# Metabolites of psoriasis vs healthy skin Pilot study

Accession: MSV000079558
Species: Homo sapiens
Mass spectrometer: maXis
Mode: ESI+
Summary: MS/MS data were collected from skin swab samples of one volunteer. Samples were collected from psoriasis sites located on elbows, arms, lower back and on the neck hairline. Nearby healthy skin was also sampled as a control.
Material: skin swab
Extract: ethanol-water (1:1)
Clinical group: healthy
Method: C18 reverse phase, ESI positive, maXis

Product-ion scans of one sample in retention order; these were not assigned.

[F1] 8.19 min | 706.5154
{"MZ": [135.1217,171.1039,183.0998,185.1310,205.0149,213.1184,265.8737,398.2425,425.3931,564.2902,687.4965,703.4421,703.5612,706.5152], "intensity": [0.065,0.069,0.103,0.067,0.068,0.083,0.078,0.066,0.072,0.073,0.067,0.080,0.093,1.000]}

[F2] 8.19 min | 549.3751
{"MZ": [81.0369,91.0552,187.1462,193.1273,241.2220,255.0907,267.1296,313.2754,338.1082,460.2202,513.3585,547.3591,547.3928,549.3771], "intensity": [0.248,0.282,0.239,0.239,0.256,0.239,0.256,0.226,0.291,0.273,0.231,0.303,0.333,1.000]}

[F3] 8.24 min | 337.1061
{"MZ": [85.0988,95.0843,99.0701,125.0918,135.1171,141.1612,229.2314,255.2080,317.2178,319.1895,319.3032,320.3057,321.3169,337.1078], "intensity": [0.455,0.492,0.356,0.447,0.303,0.341,0.523,0.439,0.394,0.432,0.432,0.508,0.341,1.000]}

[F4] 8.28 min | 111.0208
{"MZ": [82.4587,99.5119,100.5099,108.5229], "intensity": [0.213,0.906,0.528,1.000]}

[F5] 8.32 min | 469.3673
{"MZ": [107.0832,121.1090,133.1030,138.0886,148.1204,161.1282,189.1632,199.1517,203.1780,247.1840,285.2278,410.3451,451.3520,469.3713], "intensity": [0.439,0.439,0.642,0.480,0.446,0.852,0.453,0.514,1.000,0.426,0.541,0.567,0.872,0.622]}

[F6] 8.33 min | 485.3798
{"MZ": [121.0712,163.1213,176.1354,209.1205,367.3465,387.2035,449.3414,454.3743,468.2893,468.4657,469.3864,469.4774,483.3654,485.3817], "intensity": [0.339,0.210,0.279,0.537,0.262,0.232,0.219,0.240,0.219,0.223,0.245,0.219,0.301,1.000]}

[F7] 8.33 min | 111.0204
{"MZ": [87.9370,97.0071,100.0141,106.0141,109.0174], "intensity": [0.786,0.929,1.000,0.786,0.964]}

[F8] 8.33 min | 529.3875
{"MZ": [95.0544,125.0984,135.0799,153.0947,203.1865,207.1015,221.1205,227.1270,229.1048,327.2893,354.3041,375.1950,498.3853,529.3817], "intensity": [0.469,0.438,0.485,0.431,0.485,0.431,0.469,1.000,0.492,0.692,0.469,0.485,0.446,0.431]}

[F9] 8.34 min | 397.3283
{"MZ": [115.9663,133.0775,177.9290,185.1310,187.1570,217.0074,296.3057,316.7366,337.1912,344.9524,381.7158,390.6815,395.3611,397.3294], "intensity": [0.046,0.039,0.044,0.043,0.054,0.041,0.047,0.046,0.057,0.059,0.057,0.064,0.074,1.000]}

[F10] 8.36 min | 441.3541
{"MZ": [95.0843,135.1194,145.1021,233.1427,257.0789,261.2167,270.8562,273.2630,303.2930,332.0601,335.1683,381.3741,406.4006,439.4002], "intensity": [0.712,0.652,0.667,0.849,0.636,0.803,0.758,0.697,0.864,0.803,1.000,0.742,0.849,0.834]}

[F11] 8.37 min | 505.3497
{"MZ": [109.0653,111.0696,117.0865,167.1100,183.0865,190.1196,271.0822,280.1646,475.3589,478.1282,489.3474,495.2756,503.3338,505.3495], "intensity": [0.049,0.045,0.054,0.048,0.048,0.048,0.046,0.053,0.053,0.049,0.058,0.063,0.053,1.000]}

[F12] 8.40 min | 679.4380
{"MZ": [115.0753,133.0889,133.1050,227.1251,233.1944,245.1467,301.2159,313.2578,361.2458,494.3246,505.3658,510.8539,677.4539,679.4338], "intensity": [0.343,0.291,0.362,0.286,0.357,0.347,0.286,0.286,0.263,0.268,0.291,0.366,0.427,1.000]}

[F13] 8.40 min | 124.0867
{"MZ": [112.0964,124.0860], "intensity": [0.228,1.000]}

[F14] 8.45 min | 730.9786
{"MZ": [109.0633,166.0990,175.0426,188.1030,227.1280,259.1071,309.2703,405.2716,610.4374,717.3532,728.0016,728.4995,728.9937,730.9783], "intensity": [0.368,0.368,0.428,0.423,0.549,0.385,0.363,0.385,0.390,0.368,0.742,0.703,0.769,1.000]}

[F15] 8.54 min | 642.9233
{"MZ": [123.0826,181.1199,203.1782,210.1079,219.1387,225.1056,245.1442,369.2316,385.2223,387.2400,439.3959,455.3701,623.4426,640.4411], "intensity": [0.636,0.664,0.607,0.607,0.617,0.673,0.626,0.607,0.720,0.664,1.000,0.860,0.804,0.636]}

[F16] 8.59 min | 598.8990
{"MZ": [109.0963,160.1022,171.1531,173.1040,298.1585,333.1510,375.2258,409.3470,565.4108,579.4458,588.9149,595.9406,596.9111,598.9006], "intensity": [0.765,0.800,0.835,0.812,0.918,0.812,0.765,1.000,0.812,0.776,0.847,0.706,0.812,0.706]}

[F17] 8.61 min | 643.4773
{"MZ": [95.0843,96.0930,109.1005,125.1007,133.1016,191.1542,193.1355,253.1099,275.1986,317.1793,377.2776,455.3718,625.4741,626.4792], "intensity": [0.602,0.746,0.627,0.585,0.585,0.602,0.627,0.644,0.585,1.000,0.602,0.848,0.992,0.678]}

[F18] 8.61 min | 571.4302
{"MZ": [89.0648,133.0843,218.1157,232.1269,243.1431,300.2676,333.7139,336.2791,384.2405,395.3634,563.9090,565.3877,565.9061,569.3271], "intensity": [0.360,0.524,0.428,0.360,0.418,0.392,0.349,0.513,0.349,0.487,1.000,0.587,0.471,0.439]}

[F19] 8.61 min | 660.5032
{"MZ": [83.0880,89.0611,100.0460,124.1199,133.1003,204.2024,361.2419,363.2194,485.3664,502.3122,523.3938,577.3654,625.4655,657.4927], "intensity": [0.490,0.517,0.483,0.462,0.435,0.510,0.435,0.669,0.462,0.448,1.000,0.448,0.586,0.545]}

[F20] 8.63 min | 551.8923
{"MZ": [133.0844,144.0812,175.0922,177.1150,232.1298,243.1553,255.2300,276.1556,283.1768,525.2962,543.3851,549.3766,549.3946,551.8943], "intensity": [0.777,0.452,0.471,0.764,0.834,0.459,0.433,0.459,0.471,0.586,1.000,0.541,0.726,0.949]}

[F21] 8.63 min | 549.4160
{"MZ": [89.0610,175.0975,177.1136,265.7210,342.3392,348.1457,358.2666,527.9879,541.3948,541.9008,543.3757,543.8857,546.3829,549.4186], "intensity": [0.475,0.518,0.583,0.583,0.446,0.547,0.460,0.986,0.453,0.511,0.633,0.518,0.611,1.000]}

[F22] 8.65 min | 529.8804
{"MZ": [76.0826,89.0593,99.1116,133.0850,149.0631,188.1017,232.1328,283.1768,336.2789,373.2108,424.3149,476.3469,521.3718,527.3929], "intensity": [0.655,0.569,0.664,1.000,0.612,0.612,0.638,0.595,0.672,0.974,0.595,0.595,0.974,0.914]}

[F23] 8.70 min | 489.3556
{"MZ": [135.1124,179.1082,179.1401,233.1106,234.1163,249.0589,285.8124,361.1964,370.1984,463.2570,470.7578,474.3273,487.3303,489.3522], "intensity": [0.153,0.180,0.192,0.584,0.165,0.147,0.165,0.150,0.150,0.165,0.159,0.165,0.168,1.000]}

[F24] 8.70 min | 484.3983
{"MZ": [81.0708,89.0613,144.0741,151.1162,193.1214,203.1826,211.1311,213.0253,223.1472,438.2938,442.2824,451.3777,477.3330,477.8320], "intensity": [0.324,0.341,0.378,0.351,0.454,0.373,1.000,0.351,0.400,0.335,0.346,0.443,0.351,0.389]}

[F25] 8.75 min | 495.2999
{"MZ": [211.1336,213.1821,214.9855,225.1503,237.1329,263.1577,265.2127,268.2907,327.2056,427.8442,449.3208,477.8409,493.3835,495.3022], "intensity": [0.122,0.124,0.136,0.157,0.129,0.155,0.141,0.131,0.167,0.122,0.153,0.122,0.224,1.000]}

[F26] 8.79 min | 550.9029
{"MZ": [115.1145,117.1188,173.1551,214.1587,231.1971,241.1944,272.1929,272.6982,289.2444,391.2046,516.4409,523.3716,542.8694,549.4000], "intensity": [0.546,0.608,0.777,0.869,0.669,1.000,0.838,0.677,0.584,0.584,0.592,0.569,0.539,0.531]}

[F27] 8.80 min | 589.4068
{"MZ": [143.0834,191.1764,223.1475,254.2152,307.1986,333.1647,371.2400,418.2726,428.3793,431.3098,465.0565,552.4669,587.4221,589.4067], "intensity": [0.051,0.054,0.051,0.054,0.068,0.082,0.071,0.054,0.051,0.051,0.055,0.052,0.095,1.000]}

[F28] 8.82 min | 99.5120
{"MZ": [87.9874,96.0599,97.0102,98.0044], "intensity": [1.000,0.917,0.625,0.417]}

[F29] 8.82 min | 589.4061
{"MZ": [90.9793,95.0901,125.0585,214.1585,271.1768,300.1643,333.1608,347.2592,427.3571,553.4153,554.3957,587.4238,587.5172,589.4090], "intensity": [0.109,0.107,0.109,0.109,0.112,0.124,0.285,0.124,0.237,0.170,0.177,0.255,0.164,1.000]}

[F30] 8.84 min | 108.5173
{"MZ": [98.0123], "intensity": [1.000]}

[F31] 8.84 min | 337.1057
{"MZ": [139.1513,141.9867,151.0943,176.9729,213.2111,238.1258,244.8385,294.9349,303.2997,321.3846,337.1047], "intensity": [0.353,0.364,0.318,0.370,0.491,0.220,0.064,0.254,0.283,0.087,1.000]}

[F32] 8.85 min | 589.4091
{"MZ": [136.0916,201.1600,203.1753,249.1280,261.1459,263.1415,274.1772,306.1210,373.1611,427.3633,450.2777,587.4174,587.5027,589.4056], "intensity": [0.197,0.173,0.182,0.179,0.225,0.176,0.171,0.228,0.171,0.197,0.188,0.532,0.185,1.000]}

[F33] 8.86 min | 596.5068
{"MZ": [89.0611,117.0929,119.0917,151.1432,169.0997,170.1198,171.1039,209.1187,221.1439,221.2242,310.3092,327.1932,579.4832,596.5103], "intensity": [0.142,0.135,0.149,0.158,0.161,0.172,0.167,0.266,0.190,0.156,0.142,0.172,0.211,1.000]}

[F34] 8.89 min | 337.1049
{"MZ": [81.0727,153.1317,162.9142,175.1476,181.1547,201.0980,242.0346,243.1834,257.0374,277.1643,298.3245,303.6669,321.2777,337.1070], "intensity": [0.233,0.190,0.171,0.176,0.157,0.209,0.286,0.219,0.219,0.214,0.219,0.233,0.276,1.000]}

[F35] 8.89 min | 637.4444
{"MZ": [80.0538,227.2007,228.2056,293.1781,309.8365,313.1943,332.2158,422.3683,427.3497,500.7496,607.8706,634.4359,635.4598,637.4454], "intensity": [0.188,1.000,0.335,0.134,0.151,0.166,0.160,0.145,0.199,0.164,0.140,0.168,0.566,0.177]}

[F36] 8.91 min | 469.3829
{"MZ": [95.0882,128.1543,147.1206,161.1353,195.0688,239.0656,368.2010,429.7421,450.4045,451.3459,466.6910,467.1866,467.5245,469.3850], "intensity": [0.041,0.029,0.039,0.030,0.036,0.060,0.047,0.038,0.036,0.119,0.030,0.031,0.029,1.000]}

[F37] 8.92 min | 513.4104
{"MZ": [95.0514,163.1097,175.1135,177.1503,193.1234,205.1069,217.1421,399.7991,465.3778,480.4128,487.8751,510.3284,511.5686,513.4122], "intensity": [0.141,0.159,0.134,0.221,0.153,0.130,0.130,0.130,0.118,0.128,0.173,0.137,0.125,1.000]}

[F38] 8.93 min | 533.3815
{"MZ": [97.0680,101.0747,137.1373,165.1190,193.0803,226.9555,237.2187,281.2802,294.1299,338.3274,461.3979,478.5410,495.4257,533.3806], "intensity": [0.031,0.023,0.028,0.024,0.025,0.021,0.022,0.029,0.025,0.025,0.024,0.022,0.022,1.000]}

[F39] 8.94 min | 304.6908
{"MZ": [109.0673,139.9900,141.9797,147.1134,148.9904,161.1025,173.0911,179.1562,235.9056,245.0471,281.9040,293.1805,293.6817,294.6845], "intensity": [0.395,0.488,0.566,0.442,0.589,0.388,0.535,0.388,0.465,0.395,0.473,1.000,0.488,0.504]}

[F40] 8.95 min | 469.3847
{"MZ": [107.0874,133.0843,170.9972,211.0685,226.2164,242.2697,270.2420,284.8152,389.4525,435.4560,453.4048,466.5345,467.3566,469.3868], "intensity": [0.129,0.124,0.136,0.172,0.119,0.169,0.194,0.124,0.141,0.126,0.119,0.141,0.129,1.000]}

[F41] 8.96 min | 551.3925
{"MZ": [115.9662,165.0921,213.1589,227.0544,263.2383,263.2608,273.1873,280.2674,367.1792,463.2486,536.9980,538.2422,549.3966,551.3910], "intensity": [0.156,0.172,0.164,0.174,0.267,0.177,0.200,0.233,0.156,0.154,0.167,0.161,0.246,1.000]}

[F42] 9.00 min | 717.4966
{"MZ": [147.1038,214.1035,219.2212,227.1805,237.1209,250.2560,267.2727,284.2589,309.2841,425.3769,437.2978,715.3630,715.4602,717.4923], "intensity": [0.259,0.194,0.214,0.191,0.256,0.197,0.199,0.247,0.219,0.214,0.191,0.236,0.284,1.000]}

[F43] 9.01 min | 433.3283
{"MZ": [158.1215,184.8931,251.1279,264.8569,273.2172,311.2872,330.2804,369.7133,388.8725,395.3677,400.9171,414.3260,431.2231,433.3319], "intensity": [0.335,0.268,0.256,0.305,0.323,0.622,0.311,0.329,0.335,0.274,0.390,0.348,0.299,1.000]}

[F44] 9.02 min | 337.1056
{"MZ": [84.0586,85.0989,132.9859,200.8587,221.1121,236.7355,252.8795,261.0372,285.0271,297.1450,302.7985,335.1796,335.2160,337.1056], "intensity": [0.176,0.205,0.165,0.114,0.176,0.062,0.168,0.150,0.201,0.103,0.106,0.117,0.161,1.000]}

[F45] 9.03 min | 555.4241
{"MZ": [111.1161,123.0769,125.0565,159.1205,177.1081,242.1278,242.1804,334.9758,340.2576,387.8071,396.1945,537.4407,552.4476,555.4254], "intensity": [0.151,0.144,0.147,0.147,0.135,0.142,0.144,0.138,0.133,0.133,0.133,0.187,0.264,1.000]}

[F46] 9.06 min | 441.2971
{"MZ": [123.1164,147.1230,189.0082,200.0535,206.9044,217.1948,237.1667,326.8569,352.6786,353.1380,397.3384,404.2034,407.3429,423.3618], "intensity": [0.683,1.000,0.841,0.920,0.730,0.778,0.920,0.810,0.920,0.683,0.603,0.793,0.666,0.666]}

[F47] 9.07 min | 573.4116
{"MZ": [111.0779,111.1156,117.0886,140.0321,163.1096,183.1212,290.1441,317.1739,318.1725,441.3040,536.9931,570.4504,571.4603,573.4111], "intensity": [0.110,0.099,0.094,0.100,0.094,0.132,0.092,0.921,0.451,0.107,0.119,0.147,0.097,1.000]}

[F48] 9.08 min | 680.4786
{"MZ": [189.1639,198.8630,327.0782,383.1419,439.2033,495.2655,496.2597,551.3290,552.3259,608.3958,649.4278,663.4570,664.4666,665.4664], "intensity": [0.191,0.218,0.401,0.278,0.714,0.379,0.360,0.719,0.267,0.458,0.191,1.000,0.223,0.338]}

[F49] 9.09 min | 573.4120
{"MZ": [109.0611,139.1138,190.9371,317.1725,319.1813,411.3592,414.3904,537.4862,537.9933,570.4193,571.4003,571.4529,571.6999,573.4137], "intensity": [0.242,0.180,0.180,0.676,0.175,0.239,0.189,0.183,0.172,0.225,0.349,0.186,0.180,1.000]}

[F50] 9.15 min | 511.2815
{"MZ": [111.0757,133.0952,142.9383,145.0493,160.9498,168.9212,184.8956,193.1202,201.1627,211.1345,237.8620,308.2951,490.3234,511.2805], "intensity": [0.170,0.184,1.000,0.159,0.208,0.200,0.192,0.200,0.181,0.311,0.151,0.170,0.162,0.613]}

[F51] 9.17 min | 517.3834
{"MZ": [184.8929,190.9014,194.1258,195.1325,233.0394,233.1151,234.1162,235.1371,302.2101,321.2242,355.2442,515.3647,515.4650,517.3880], "intensity": [0.100,0.134,0.084,0.094,0.078,0.502,0.144,0.082,0.089,0.095,0.082,0.149,0.078,1.000]}

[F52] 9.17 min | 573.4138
{"MZ": [119.9561,146.9566,262.2618,267.2042,315.1556,317.1747,318.2241,320.1964,342.8472,377.9420,400.3595,571.4006,571.4515,573.4065], "intensity": [0.351,0.317,0.307,0.332,0.527,0.810,0.327,0.458,0.298,0.332,0.298,0.385,0.439,1.000]}

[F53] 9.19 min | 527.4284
{"MZ": [135.1174,142.9353,149.0655,151.1089,153.1292,243.1337,273.0952,303.8296,368.7159,400.2759,509.4033,511.2717,525.4172,527.4252], "intensity": [0.106,0.089,0.092,0.104,0.089,0.089,0.092,0.107,0.150,0.106,0.114,0.172,0.262,1.000]}

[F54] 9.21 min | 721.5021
{"MZ": [101.0726,183.1050,225.1562,378.0462,379.3228,383.1540,463.1286,487.3698,495.2643,663.4543,685.4396,698.9689,718.4854,719.4776], "intensity": [0.503,0.511,0.482,0.518,0.532,0.475,0.647,0.489,0.554,0.827,1.000,0.475,0.676,0.827]}

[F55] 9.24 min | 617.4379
{"MZ": [117.0885,174.0757,175.0765,175.1317,177.1144,211.0973,229.0206,313.1308,314.2683,333.1687,411.3675,413.3751,615.4286,617.4368], "intensity": [0.187,0.216,0.187,0.193,0.220,0.187,0.193,0.207,0.187,0.593,0.312,0.233,0.384,1.000]}

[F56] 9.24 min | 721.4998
{"MZ": [142.9435,383.6677,435.2485,436.0825,495.2735,552.3213,607.3950,663.4559,664.4435,685.4312,718.4761,718.5184,719.5051,721.4925], "intensity": [0.233,0.282,0.226,0.239,0.289,0.236,0.229,0.482,0.339,0.575,0.355,0.302,0.365,1.000]}

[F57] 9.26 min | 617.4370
{"MZ": [136.1148,149.1408,190.9031,197.0785,233.2246,297.2507,331.1458,333.2078,334.1608,411.3631,429.3711,558.3789,615.4432,617.4352], "intensity": [0.122,0.113,0.104,0.110,0.110,0.109,0.105,0.123,0.117,0.125,0.104,0.104,0.123,1.000]}

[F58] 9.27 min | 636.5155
{"MZ": [109.1026,161.0823,186.0246,232.9029,241.1941,283.2406,285.2918,297.1479,331.2129,346.7934,633.4188,633.4660,634.4569,634.4811], "intensity": [0.504,0.667,0.487,0.487,0.496,0.590,0.496,0.615,0.573,0.504,0.530,1.000,0.496,0.521]}

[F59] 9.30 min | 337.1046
{"MZ": [98.1324,137.9742,190.9041,200.1265,201.1402,223.2214,258.8636,265.0993,276.8797,319.2746,335.1898,335.3318,337.1032], "intensity": [0.211,0.099,0.178,0.194,0.157,0.281,0.194,0.236,0.203,0.244,0.314,0.128,1.000]}

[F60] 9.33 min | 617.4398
{"MZ": [195.1380,199.0985,249.1939,264.2035,283.1769,300.8259,333.1695,335.1703,411.3567,482.3840,580.9341,615.4195,615.4524,617.4380], "intensity": [0.211,0.176,0.176,0.155,0.178,0.155,0.481,0.165,0.171,0.163,0.171,0.242,0.198,1.000]}
